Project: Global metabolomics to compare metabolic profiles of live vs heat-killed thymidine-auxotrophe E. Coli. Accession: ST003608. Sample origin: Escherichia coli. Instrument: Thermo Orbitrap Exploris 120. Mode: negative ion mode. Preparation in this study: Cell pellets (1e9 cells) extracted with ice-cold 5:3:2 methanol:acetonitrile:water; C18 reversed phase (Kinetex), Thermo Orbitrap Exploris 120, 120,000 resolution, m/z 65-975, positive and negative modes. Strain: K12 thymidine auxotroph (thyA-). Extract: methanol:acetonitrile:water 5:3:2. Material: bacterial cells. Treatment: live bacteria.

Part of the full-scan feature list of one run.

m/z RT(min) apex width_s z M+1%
106.041 3.33 3.7e5 2 - -
615.371 3.33 1.2e5 6 - -
547.235 3.33 1.2e5 15 - -
753.647 3.33 1.1e5 2 - -
555.356 3.33 1.0e5 2 - -
377.299 3.33 8.4e4 5 - -
728.499 3.33 7.9e4 3 - -
109.016 3.33 6.1e4 4 - -
84.727 3.33 1.5e5 3 - -
719.487 3.33 1.1e5 2 - -
676.492 3.33 9.4e4 2 - -
704.590 3.33 8.8e4 3 - -
280.051 3.33 8.6e4 2 - -
341.194 3.33 6.4e4 2 - -
365.249 3.34 5.6e5 11 - -
84.615 3.34 3.5e5 3 - -
788.553 3.34 3.3e5 4 1 32
819.493 3.34 2.7e5 3 - -
422.149 3.34 1.7e5 4 - -
489.264 3.34 7.3e4 5 - -
402.141 3.34 1.7e5 9 - -
169.389 3.34 1.2e5 2 - -
729.599 3.34 1.1e5 5 - -
197.077 3.34 9.7e4 10 - -
218.941 3.35 1.2e5 5 - -
365.236 3.35 1.1e5 5 - -
468.290 3.35 1.1e5 4 - -
753.590 3.35 1.0e5 3 - -
793.401 3.35 8.7e4 5 - -
404.140 3.35 8.0e4 2 - -
764.543 3.35 2.1e5 3 - -
256.236 3.35 1.4e5 15 - -
657.455 3.35 1.4e5 5 - -
91.816 3.35 9.4e4 2 - -
835.582 3.35 8.8e4 3 - -
348.093 3.35 8.7e4 7 - -
787.550 3.36 6.4e5 4 - -
591.333 3.36 2.3e5 8 - -
511.334 3.36 1.2e5 3 - -
465.307 3.36 1.1e5 1 - -
367.246 3.36 3.1e5 8 - -
134.897 3.36 1.7e5 3 - -
127.897 3.36 1.1e5 2 - -
398.258 3.36 9.1e4 2 - -
429.245 3.36 8.2e4 4 - -
366.222 3.36 1.5e5 7 - -
248.582 3.36 9.1e4 2 - -
728.523 3.36 9.0e4 4 - -
928.578 3.36 8.8e4 4 - -
369.268 3.37 5.5e5 8 - -
596.348 3.37 2.1e5 7 - -
127.341 3.37 1.9e5 5 - -
705.580 3.37 2.5e5 4 - -
539.390 3.37 1.8e5 5 - -
719.345 3.37 7.7e4 5 - -
91.317 3.38 2.2e5 1 - -
509.394 3.38 1.7e5 3 - -
156.866 3.38 1.4e5 3 - -
555.356 3.38 9.7e4 2 - -
83.025 3.38 3.5e5 2 - -
546.239 3.38 1.1e5 4 - -
828.568 3.38 1.0e5 9 - -
187.098 3.38 8.9e4 10 - -
572.328 3.39 7.0e5 63 - -
248.080 3.39 3.4e5 2 - -
444.262 3.39 2.6e5 9 - -
411.234 3.39 1.8e5 2 - -
791.403 3.39 1.7e5 11 - -
79.390 3.39 1.7e5 28 - -
591.344 3.39 1.4e5 2 - -
397.235 3.39 1.0e5 9 - -
677.598 3.39 1.0e5 3 - -
313.165 3.39 8.8e4 1 - -
279.053 3.39 7.8e4 3 - -
656.458 3.39 5.4e5 43 - -
677.580 3.39 2.3e5 38 - -
339.230 3.39 1.3e5 4 - -
349.073 3.39 1.2e5 4 - -
751.641 3.39 1.2e5 6 - -
719.487 3.39 1.1e5 4 - -
579.358 3.39 9.8e4 6 - -
525.357 3.39 7.8e4 4 - -
725.498 3.40 2.3e5 33 - -
72.993 3.40 1.3e5 9 - -
529.297 3.40 1.0e5 8 - -
266.151 3.40 1.0e5 2 - -
833.504 3.40 9.5e4 4 - -
565.245 3.40 9.0e4 2 - -
351.069 3.40 8.5e4 5 - -
551.363 3.40 8.4e4 2 - -
180.034 3.40 6.7e4 2 - -
732.439 3.40 2.5e5 6 - -
381.240 3.40 1.8e5 29 - -
820.562 3.40 1.2e5 3 - -
169.389 3.40 1.2e5 5 - -
677.500 3.40 1.1e5 4 - -
135.902 3.40 1.1e5 7 - -
615.371 3.40 8.9e4 7 - -
161.100 3.40 7.0e4 2 - -
716.514 3.41 4.9e5 26 - -
